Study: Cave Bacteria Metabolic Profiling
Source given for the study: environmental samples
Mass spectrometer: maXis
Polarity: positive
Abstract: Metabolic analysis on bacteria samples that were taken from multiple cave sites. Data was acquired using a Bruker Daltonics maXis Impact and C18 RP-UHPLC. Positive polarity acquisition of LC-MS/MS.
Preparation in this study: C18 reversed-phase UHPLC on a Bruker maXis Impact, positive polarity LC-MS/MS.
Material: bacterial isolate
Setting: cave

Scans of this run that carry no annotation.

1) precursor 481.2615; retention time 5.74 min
53.017 7
110.076 9
124.109 8
125.021 8
127.083 8
146.108 7
161.061 7
171.120 9
172.098 18
199.066 11
269.935 8
303.187 8
313.230 8
319.240 7
407.961 7
409.231 7
412.943 8
447.272 7
447.991 8
479.240 9
479.505 8
481.260 100

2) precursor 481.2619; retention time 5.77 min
117.076 9
146.875 10
172.097 10
181.077 8
186.119 8
189.005 11
220.911 9
244.077 12
245.050 10
251.159 9
261.099 9
271.109 10
275.077 9
278.013 9
316.663 9
317.977 9
318.062 11
321.022 8
328.155 8
413.052 9
453.241 9
481.264 100

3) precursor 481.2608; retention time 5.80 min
105.036 9
138.003 9
158.078 11
169.059 9
172.097 11
183.080 8
186.112 8
205.065 8
229.068 19
252.127 8
254.103 11
277.139 9
277.211 8
279.084 13
285.057 8
285.174 8
293.027 8
346.144 8
356.077 10
378.158 8
479.246 8
481.260 100

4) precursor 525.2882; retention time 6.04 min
158.082 11
172.093 29
186.111 9
188.923 11
200.978 9
212.089 9
229.083 9
279.177 9
283.130 11
331.220 10
341.026 10
363.063 10
367.229 9
383.077 9
429.712 9
435.040 9
436.986 10
460.681 9
472.934 10
500.942 9
509.005 11
525.289 100

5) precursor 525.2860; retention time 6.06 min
146.998 7
153.195 6
193.989 7
214.155 7
216.960 8
256.135 7
281.150 7
286.132 7
303.138 7
308.097 8
317.159 7
327.223 7
335.156 7
354.122 8
359.111 7
371.005 7
373.410 9
438.983 9
483.207 7
503.521 7
523.270 7
525.287 100

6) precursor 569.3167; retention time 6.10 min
120.085 9
121.083 8
130.098 11
230.963 8
261.094 10
274.998 9
281.050 9
291.184 9
302.188 8
333.099 9
335.168 12
337.098 9
349.982 10
357.038 9
370.229 10
411.054 10
437.185 8
450.021 9
454.074 11
507.785 9
545.323 10
569.314 100

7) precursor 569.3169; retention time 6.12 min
87.046 11
107.085 19
110.072 11
141.051 11
172.092 16
181.093 10
190.917 11
215.140 10
227.032 11
241.034 10
276.024 12
302.226 13
310.839 11
335.211 14
343.172 10
343.228 11
347.180 10
357.203 10
359.043 11
438.175 11
475.093 11
569.313 100

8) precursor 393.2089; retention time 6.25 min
98.977 9
136.934 10
149.019 11
158.083 12
164.926 8
167.106 9
174.005 11
183.969 9
197.009 9
207.045 9
223.075 8
231.015 10
235.969 10
237.108 9
239.958 10
240.032 10
265.175 9
317.718 9
355.283 8
360.098 9
379.306 18
393.210 100

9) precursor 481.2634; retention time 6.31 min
45.970 7
141.021 7
155.091 7
172.101 21
184.979 6
186.113 16
212.096 8
226.065 6
254.102 13
281.171 7
295.201 7
298.914 7
301.294 6
309.278 6
319.954 6
331.205 6
380.186 6
384.239 6
432.155 6
435.036 7
473.340 6
481.263 100

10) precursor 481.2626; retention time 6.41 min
102.069 6
119.088 6
130.082 6
140.043 6
172.094 25
173.090 6
183.033 6
210.051 6
234.056 6
237.122 6
247.084 6
249.108 7
249.190 7
249.232 6
252.137 7
254.101 18
265.174 6
360.145 6
371.229 7
417.127 6
451.529 7
481.261 100

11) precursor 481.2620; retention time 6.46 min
100.967 6
109.050 6
131.089 6
156.073 7
158.080 6
168.032 6
172.099 16
212.087 6
223.170 6
249.125 7
250.187 7
254.103 7
266.141 6
269.078 6
290.076 7
291.191 8
315.186 7
321.154 6
331.173 6
338.798 6
348.011 7
481.262 100

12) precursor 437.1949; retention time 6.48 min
82.064 20
92.984 19
115.010 18
128.959 22
130.087 17
133.056 20
137.057 20
172.097 37
189.777 18
199.114 19
212.067 20
227.060 20
227.108 18
233.066 31
252.974 19
267.083 22
268.908 22
272.939 20
310.104 21
401.014 18
409.650 21
437.193 100

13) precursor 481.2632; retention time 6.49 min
98.978 11
130.090 10
181.158 9
183.997 9
185.047 9
190.059 11
226.066 10
230.949 10
243.082 9
245.957 11
254.093 18
257.921 10
272.145 9
289.052 9
315.141 9
326.121 9
353.118 11
356.172 9
359.247 10
373.811 10
396.937 10
481.263 100

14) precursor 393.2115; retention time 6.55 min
123.051 10
135.105 12
162.093 10
181.021 14
186.994 8
194.078 8
223.034 9
257.085 10
275.761 10
283.108 9
283.195 9
303.119 10
303.971 9
311.089 9
327.181 16
329.202 9
336.184 10
340.932 10
347.296 10
391.240 9
391.292 10
393.211 100

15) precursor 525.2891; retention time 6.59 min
164.017 6
164.923 6
167.081 7
172.098 14
173.097 7
207.174 6
255.110 7
268.179 6
291.221 7
292.191 7
295.106 6
296.104 6
297.045 6
317.212 7
324.089 7
393.069 7
426.255 6
441.132 7
445.174 7
456.999 7
508.370 7
525.290 100

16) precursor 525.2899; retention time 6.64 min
82.030 8
109.102 10
131.092 9
148.989 7
158.084 9
212.928 8
230.910 7
234.083 7
249.107 7
254.100 11
257.037 8
266.139 7
279.146 7
303.133 7
311.237 9
332.216 7
341.207 7
364.132 9
391.837 10
507.201 8
510.254 7
525.291 100

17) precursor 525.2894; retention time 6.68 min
114.970 7
132.122 7
141.007 7
172.099 8
224.971 8
227.060 8
228.935 7
243.039 7
253.800 9
267.096 7
275.147 7
294.856 8
295.040 8
303.261 8
315.236 7
325.156 8
331.173 8
397.030 9
425.270 7
443.330 10
470.112 8
525.288 100

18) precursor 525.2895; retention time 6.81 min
120.985 6
140.074 6
172.097 6
175.038 6
186.113 11
195.113 6
211.145 6
213.023 6
253.092 6
253.126 6
254.110 13
285.142 6
295.151 6
296.224 6
299.163 9
312.179 9
313.204 6
351.179 7
359.961 6
497.130 6
503.323 6
525.292 100

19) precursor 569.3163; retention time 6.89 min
107.970 10
122.014 15
135.001 11
144.068 12
168.082 14
172.098 10
174.103 11
193.135 11
213.107 11
240.899 12
251.138 13
254.101 10
256.114 12
332.876 10
335.288 10
341.170 11
353.129 12
377.174 13
420.961 11
433.148 14
567.290 15
569.317 100

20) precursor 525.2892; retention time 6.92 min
88.080 9
90.977 7
95.087 8
213.017 7
238.060 6
245.194 6
249.107 6
253.116 6
254.098 6
254.954 9
261.181 7
283.091 6
287.135 6
319.233 7
356.037 7
365.039 8
365.153 8
380.897 6
388.244 7
401.285 6
437.278 7
525.290 100

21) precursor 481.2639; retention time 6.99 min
107.084 6
133.091 5
151.083 5
158.963 5
170.093 5
172.099 17
180.074 5
184.030 5
186.986 5
196.069 5
224.152 6
226.953 6
241.060 5
254.102 8
275.072 5
280.226 8
321.262 6
365.154 5
474.217 6
479.320 5
479.534 6
481.266 100

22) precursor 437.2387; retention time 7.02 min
130.090 12
170.041 6
183.041 7
209.085 6
213.114 7
237.123 7
244.020 7
270.954 7
272.166 8
277.183 6
295.161 8
306.065 6
315.191 11
332.192 7
347.030 6
351.153 7
365.048 6
371.216 7
394.253 9
413.192 6
435.228 6
437.237 100

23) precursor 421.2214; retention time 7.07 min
81.073 11
87.044 11
126.974 9
133.066 10
167.081 9
172.097 13
192.114 9
195.110 12
199.864 10
217.081 10
219.906 11
221.117 10
226.069 16
249.088 13
276.134 9
321.145 10
345.136 10
363.245 12
365.225 11
377.197 10
403.351 9
421.219 100

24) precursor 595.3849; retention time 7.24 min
48.963 5
158.089 4
186.050 5
217.084 5
226.956 9
235.016 4
249.217 4
273.180 4
285.183 7
301.144 16
315.253 7
319.168 6
319.227 11
324.133 4
330.097 4
339.186 4
342.870 4
380.758 4
469.248 8
482.014 5
525.283 5
595.386 100

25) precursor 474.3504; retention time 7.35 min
86.066 29
90.977 37
116.073 32
119.086 30
128.960 33
172.090 33
174.154 33
181.044 27
201.146 28
203.044 28
205.206 26
249.110 28
279.209 34
298.037 32
331.226 40
346.250 30
349.256 29
375.236 32
393.185 26
470.748 35
472.367 30
474.354 100

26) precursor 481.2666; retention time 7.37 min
120.989 6
148.985 6
158.077 6
164.927 6
165.070 6
172.100 11
177.052 6
186.117 7
193.157 6
206.946 6
218.128 6
241.026 7
250.065 6
253.285 8
289.167 6
303.916 6
345.239 6
389.257 6
390.807 6
398.238 6
419.344 6
481.264 100

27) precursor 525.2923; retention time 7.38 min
134.088 5
167.896 5
172.095 6
173.100 5
203.109 5
225.085 6
225.141 8
229.999 5
254.117 6
263.219 6
268.118 9
269.157 6
290.152 6
301.140 10
322.214 6
345.236 7
349.279 5
355.884 5
431.818 7
505.578 6
513.263 6
525.290 100

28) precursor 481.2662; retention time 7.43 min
104.110 7
163.110 7
172.097 16
211.143 6
212.097 9
234.824 6
240.922 7
262.182 5
269.194 5
296.988 6
301.151 5
309.298 6
318.004 5
344.252 8
345.238 12
345.281 6
347.153 6
372.688 7
421.264 10
433.291 5
441.251 6
481.268 100

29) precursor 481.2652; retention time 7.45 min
81.071 8
98.094 6
135.122 6
140.074 6
158.107 6
171.115 5
172.096 21
179.104 6
201.083 6
209.013 6
214.032 6
223.020 10
246.932 6
313.289 6
321.209 6
343.222 9
345.171 6
355.270 6
356.883 6
419.015 6
461.252 6
481.267 100

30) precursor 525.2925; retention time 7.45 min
132.991 4
137.867 6
158.079 4
162.012 4
172.099 11
202.114 4
235.080 5
249.115 6
250.113 4
255.101 4
255.139 4
258.123 5
301.146 10
301.192 4
327.231 7
329.275 5
335.228 4
442.136 4
445.159 4
486.121 5
522.338 4
525.292 100

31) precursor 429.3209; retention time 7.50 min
50.914 4
85.099 4
101.059 4
107.088 5
126.102 4
158.964 4
186.115 4
223.115 4
227.954 4
282.210 4
287.100 4
288.158 4
303.231 4
311.295 44
319.061 4
333.084 4
333.153 4
341.348 4
371.194 5
415.945 4
427.390 4
429.322 100

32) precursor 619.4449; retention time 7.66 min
87.045 5
101.062 4
122.098 4
124.052 4
156.987 4
170.973 5
172.101 4
189.017 4
205.106 4
221.021 5
222.066 5
237.972 4
291.957 4
297.207 4
392.063 5
394.179 5
414.960 7
433.986 4
510.207 4
540.012 6
563.327 4
619.444 100

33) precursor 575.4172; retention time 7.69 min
148.984 4
164.933 4
174.036 4
228.125 4
242.071 4
251.088 4
251.154 4
275.053 3
291.088 6
291.227 3
293.205 4
297.242 5
301.167 4
315.199 4
327.231 4
361.162 3
370.178 3
387.252 4
389.893 4
550.689 4
572.227 3
575.418 100

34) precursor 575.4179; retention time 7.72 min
90.977 8
118.973 8
120.990 8
139.001 8
170.966 9
172.092 13
173.072 8
221.116 10
240.086 12
251.041 9
254.099 9
291.227 8
304.975 8
336.215 8
343.139 9
343.234 9
347.259 8
374.236 8
460.269 9
461.286 9
537.364 9
575.417 100

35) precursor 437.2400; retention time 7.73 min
137.028 7
143.054 6
151.113 6
166.063 6
173.099 7
184.063 5
196.178 7
208.881 6
213.114 6
215.921 5
215.999 6
224.227 6
234.928 6
237.019 7
237.151 6
240.093 6
309.113 6
331.175 7
367.803 6
402.287 6
420.216 6
437.238 100

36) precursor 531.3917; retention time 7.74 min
90.062 6
123.122 5
149.113 6
186.115 7
194.079 5
200.961 5
232.955 5
253.976 5
272.219 6
281.773 5
286.003 5
301.141 4
313.219 4
315.190 5
327.236 11
330.196 5
335.258 5
341.213 6
344.227 5
459.295 5
488.259 5
531.392 100

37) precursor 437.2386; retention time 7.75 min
108.074 7
116.994 7
139.004 7
149.133 8
157.985 7
162.996 7
167.077 6
172.100 10
184.895 7
189.020 7
189.042 6
200.146 6
212.124 8
213.109 9
215.022 7
220.971 7
259.079 7
305.132 7
401.272 7
417.305 7
435.267 7
437.239 100

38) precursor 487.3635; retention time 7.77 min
95.084 4
172.102 6
178.090 6
183.155 5
184.893 5
186.114 5
191.070 5
194.944 5
212.090 6
229.081 6
232.076 5
235.004 5
238.933 5
254.095 5
265.158 5
273.703 5
312.867 5
319.235 5
321.249 5
340.820 4
383.245 5
487.366 100

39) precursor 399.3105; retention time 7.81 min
81.073 8
101.059 6
130.086 5
135.052 7
148.980 7
172.100 11
173.148 5
180.896 6
199.079 7
203.087 6
205.117 7
212.128 6
222.101 6
231.092 6
283.102 7
312.168 5
343.135 6
343.221 7
358.180 6
397.231 5
397.354 6
399.311 100

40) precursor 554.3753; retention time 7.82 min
89.061 5
152.057 4
173.083 4
184.884 4
186.114 6
207.138 4
212.111 4
216.927 5
222.952 3
240.089 4
254.064 5
279.176 4
301.144 4
307.002 4
308.145 4
331.211 7
357.246 5
389.255 6
424.924 4
429.315 3
552.215 4
554.375 100

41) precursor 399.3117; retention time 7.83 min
112.077 15
119.086 11
123.118 10
145.109 11
171.083 16
181.065 10
189.915 10
191.020 10
206.021 10
233.082 11
240.268 10
241.048 13
249.098 10
249.262 10
271.102 10
275.974 10
283.206 10
283.260 11
320.380 10
343.220 11
353.164 10
399.311 100

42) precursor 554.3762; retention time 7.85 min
117.090 3
135.050 2
166.920 3
172.095 5
254.108 4
271.072 4
279.236 3
321.170 3
326.960 3
327.193 3
331.204 3
339.287 3
343.220 4
345.193 3
377.836 3
447.299 6
448.287 3
460.292 3
505.336 5
532.665 4
539.066 3
554.377 100

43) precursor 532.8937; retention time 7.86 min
87.043 27
99.082 21
116.077 34
170.062 26
172.099 79
177.112 24
184.898 46
226.097 20
231.095 20
251.200 21
263.083 21
271.144 20
288.162 22
291.227 21
294.210 21
301.154 20
305.244 32
329.178 22
344.887 26
390.282 22
407.182 20
531.390 100

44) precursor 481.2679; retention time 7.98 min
104.017 6
133.083 6
148.030 6
155.970 6
164.943 6
184.890 6
211.097 5
231.105 5
240.044 6
247.117 6
282.885 5
283.772 6
289.108 5
337.204 6
343.227 6
345.168 7
369.074 6
393.111 6
433.358 5
461.441 8
479.250 15
481.265 100

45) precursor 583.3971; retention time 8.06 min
133.087 5
167.010 4
172.099 8
185.002 3
215.104 3
227.199 4
261.115 3
273.194 4
301.147 6
305.284 4
334.938 4
343.230 4
359.096 3
420.812 3
444.833 3
448.287 4
505.370 3
546.560 4
556.663 5
563.371 3
577.179 4
583.397 100

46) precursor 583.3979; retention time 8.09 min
99.087 4
158.991 3
172.097 3
175.150 3
217.094 3
232.982 3
244.950 3
273.181 3
350.194 3
371.232 6
389.254 6
421.106 4
447.291 5
473.903 3
487.329 5
494.340 3
520.129 3
525.296 3
545.365 3
580.408 3
581.272 3
583.397 100

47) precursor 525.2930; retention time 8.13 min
89.061 6
90.977 5
160.038 6
165.099 5
184.891 7
186.116 5
221.116 6
226.074 5
233.116 5
246.118 8
252.886 5
276.853 5
301.142 8
309.232 6
326.167 5
341.110 5
476.099 6
477.293 5
522.584 5
523.278 10
523.639 12
525.293 100

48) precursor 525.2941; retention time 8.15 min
98.075 7
166.992 6
172.097 10
184.894 10
185.891 6
186.116 7
214.006 7
215.060 7
237.152 8
244.991 6
270.249 6
275.255 6
295.142 6
296.814 6
300.151 6
301.146 10
328.025 6
352.247 7
401.790 7
414.702 6
523.626 8
525.293 100

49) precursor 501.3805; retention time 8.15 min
133.085 5
136.051 7
147.929 7
150.091 6
184.889 17
203.022 6
226.957 5
232.870 5
233.240 5
252.883 6
254.131 6
256.936 5
268.132 5
273.198 6
307.208 6
313.174 5
328.227 6
366.258 9
411.192 5
439.858 8
486.228 5
501.382 100

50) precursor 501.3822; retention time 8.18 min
130.080 11
158.092 11
158.970 9
171.848 9
174.987 9
184.893 18
221.158 9
241.037 10
252.879 16
265.185 9
283.090 10
291.221 10
301.140 9
307.955 9
328.229 11
360.133 9
360.990 9
387.226 9
415.140 10
439.259 9
461.681 10
501.379 100

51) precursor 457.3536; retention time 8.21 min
50.916 12
89.063 9
98.067 9
135.120 9
139.114 11
146.913 10
147.118 8
171.002 9
184.890 14
241.088 8
242.852 8
261.131 9
261.244 10
268.122 10
272.049 10
305.226 10
307.132 9
313.016 10
319.261 9
331.230 8
448.834 9
457.354 100

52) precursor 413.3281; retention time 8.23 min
91.053 7
105.069 7
119.088 7
129.055 9
168.960 6
176.162 6
192.957 7
201.101 6
202.109 6
215.014 6
219.170 7
222.932 7
224.210 7
228.054 8
250.761 7
251.051 7
254.113 6
291.241 6
294.923 7
329.193 6
371.291 6
413.329 100

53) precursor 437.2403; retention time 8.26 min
107.968 7
116.073 9
130.089 6
133.101 9
137.138 6
164.150 8
175.147 8
178.172 6
179.031 8
181.050 7
210.182 7
234.003 7
249.068 7
267.142 7
270.322 6
277.122 7
288.139 7
297.129 8
298.096 7
303.890 8
402.264 6
437.240 100

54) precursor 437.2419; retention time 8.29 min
91.067 7
117.953 5
130.089 6
149.097 7
167.038 7
175.005 5
184.892 19
186.119 7
202.126 7
213.106 6
234.956 6
252.885 6
254.287 6
255.016 6
277.221 6
280.154 6
296.150 6
298.849 6
393.183 7
402.743 5
435.228 11
437.242 100

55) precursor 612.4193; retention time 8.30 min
109.109 5
135.085 5
139.037 4
159.026 4
159.139 5
162.912 5
197.085 4
244.291 4
259.125 5
277.178 4
284.816 8
331.210 4
335.127 4
343.214 5
353.229 4
355.118 4
365.141 4
419.819 4
430.207 4
447.297 6
563.388 4
612.419 100

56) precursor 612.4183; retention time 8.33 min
87.043 3
97.068 3
107.966 3
117.093 5
132.069 3
140.902 3
145.057 3
157.124 3
173.102 3
184.894 4
242.852 3
267.089 3
277.162 3
285.816 4
331.216 4
337.187 3
389.259 7
409.844 3
420.732 3
448.301 3
564.414 3
612.423 100

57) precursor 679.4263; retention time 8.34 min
128.079 11
130.089 10
149.070 13
169.843 12
186.119 13
194.925 9
217.089 12
282.823 12
284.815 9
295.218 10
331.303 12
336.847 13
401.225 9
408.959 11
416.774 10
425.275 11
434.800 13
516.894 10
612.948 9
613.416 10
677.104 10
679.428 100

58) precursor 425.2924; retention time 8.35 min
101.060 4
113.101 5
132.046 4
141.966 3
164.148 3
173.136 3
177.036 3
177.166 4
178.967 4
181.143 3
184.888 10
186.889 3
227.757 3
257.974 3
267.011 3
290.137 4
306.241 3
345.206 3
351.804 4
363.343 3
423.228 4
425.292 100

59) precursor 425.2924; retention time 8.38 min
93.071 8
105.074 8
109.103 7
116.981 10
120.948 11
123.078 8
125.062 7
174.998 7
178.964 7
182.892 12
184.889 14
188.914 7
189.097 7
193.001 8
221.847 8
235.099 7
235.258 7
250.070 7
254.094 7
338.312 8
380.062 7
425.292 100

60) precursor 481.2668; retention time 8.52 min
120.084 7
163.004 6
167.044 8
171.102 8
172.103 7
190.129 6
202.106 7
206.136 10
219.129 7
222.078 6
224.875 6
244.857 6
254.107 6
291.079 8
292.281 7
305.247 7
325.038 6
343.223 6
401.327 6
421.369 8
437.216 6
481.269 100

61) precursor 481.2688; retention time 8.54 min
123.123 5
130.085 7
136.111 5
153.079 6
158.115 5
162.925 6
172.099 9
184.889 13
185.122 6
190.124 9
200.206 6
206.165 5
208.132 5
221.883 5
228.235 6
240.898 6
288.274 5
340.968 7
404.833 7
419.276 6
479.248 13
481.268 100

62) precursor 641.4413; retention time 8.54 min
90.978 5
117.092 5
130.087 4
162.928 8
184.892 10
205.127 5
216.030 5
253.081 5
300.101 5
313.220 5
331.204 5
348.089 5
369.973 5
389.269 5
413.267 4
429.293 5
440.944 5
447.290 8
448.293 5
487.023 5
619.427 5
641.442 100

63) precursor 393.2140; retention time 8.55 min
91.063 13
98.108 8
105.035 10
120.990 8
121.099 8
151.060 10
153.089 8
158.083 9
167.046 10
184.893 10
197.124 8
208.053 9
257.164 9
261.254 8
287.128 8
316.285 8
325.174 9
327.159 9
340.165 8
391.190 19
391.233 8
393.214 100
